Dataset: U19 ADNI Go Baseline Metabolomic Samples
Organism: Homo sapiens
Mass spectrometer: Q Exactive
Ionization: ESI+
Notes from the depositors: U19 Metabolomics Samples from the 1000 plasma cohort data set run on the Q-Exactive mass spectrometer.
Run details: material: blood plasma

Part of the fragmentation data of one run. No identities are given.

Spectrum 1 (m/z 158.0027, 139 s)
strong (>30%): 55.9351 97.0079 106.9922 113.9638 125.0025 128.9507
medium (5-30%): 72.0814 72.9377 78.9975 88.9688 90.9481 90.9770 98.0966 107.9507 111.9686 125.9610 131.9742 135.9452 146.9612 153.9556
weak (<5%): 56.9430 73.9457 89.9405 112.0759 114.9718 117.9597 129.9791 130.0081 141.9586 148.0185 158.0027

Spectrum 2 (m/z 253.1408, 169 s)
strong (>30%): 253.1406
medium (5-30%): 56.9523 80.9484 83.0222 84.9977 90.9770 128.9536 151.0899 220.1588 221.0647 247.9640

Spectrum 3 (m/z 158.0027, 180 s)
strong (>30%): 90.9770 97.0079 106.9921 113.9638 125.0025 128.9507
medium (5-30%): 55.9351 70.0659 72.0814 72.9377 78.9975 88.9690 90.9482 98.0968 107.9508 131.9741 135.9452 146.9609
weak (<5%): 95.0859 112.9671 120.0236 125.9612 130.0077 141.9586 149.9848 153.9559 158.0030

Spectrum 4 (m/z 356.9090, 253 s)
strong (>30%): 90.9770 220.9342
medium (5-30%): 80.9483 82.9453 96.9221 249.1441 281.2887 288.9213 295.8563
weak (<5%): 58.0285 72.0750 73.9639 88.0242 88.0348 155.9023 160.9998 220.2554 261.7577

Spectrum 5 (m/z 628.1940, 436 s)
strong (>30%): 91.0578 223.0632 285.0091 299.0612 355.0694
medium (5-30%): 62.9667 73.0474 101.0136 149.0449 161.9401 167.0553 209.0528 225.0425 268.9779 281.0501 287.0380 300.0626 339.8760 356.0708 357.0696 359.0277 363.9500 371.1004 372.1038 373.0806 373.3537 422.2578 429.0890

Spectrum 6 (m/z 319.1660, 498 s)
strong (>30%): 184.8887 319.1660
medium (5-30%): 90.9770
weak (<5%): 182.8943 213.1130 238.1084 252.8760

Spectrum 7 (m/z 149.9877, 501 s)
strong (>30%): 100.0246 128.0192
medium (5-30%): 67.9355 82.0142 86.9931 87.0044 88.0046 97.0098 105.0035 110.0089 111.0203 113.9637 115.9642 118.0350 126.9719 131.9742 133.9745 140.9510 146.0296
weak (<5%): 68.9827 78.9993 96.0096 99.0142 123.0139 129.0197 138.9798 144.9824 146.9743

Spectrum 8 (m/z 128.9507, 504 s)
strong (>30%): 87.0045 113.9638
medium (5-30%): 77.9992 86.0068 96.0097
weak (<5%): 111.9685 112.9669

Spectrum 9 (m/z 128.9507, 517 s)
strong (>30%): 87.0044 113.9638
medium (5-30%): 77.9992 86.0068 96.0096
weak (<5%): 97.0079 111.9684
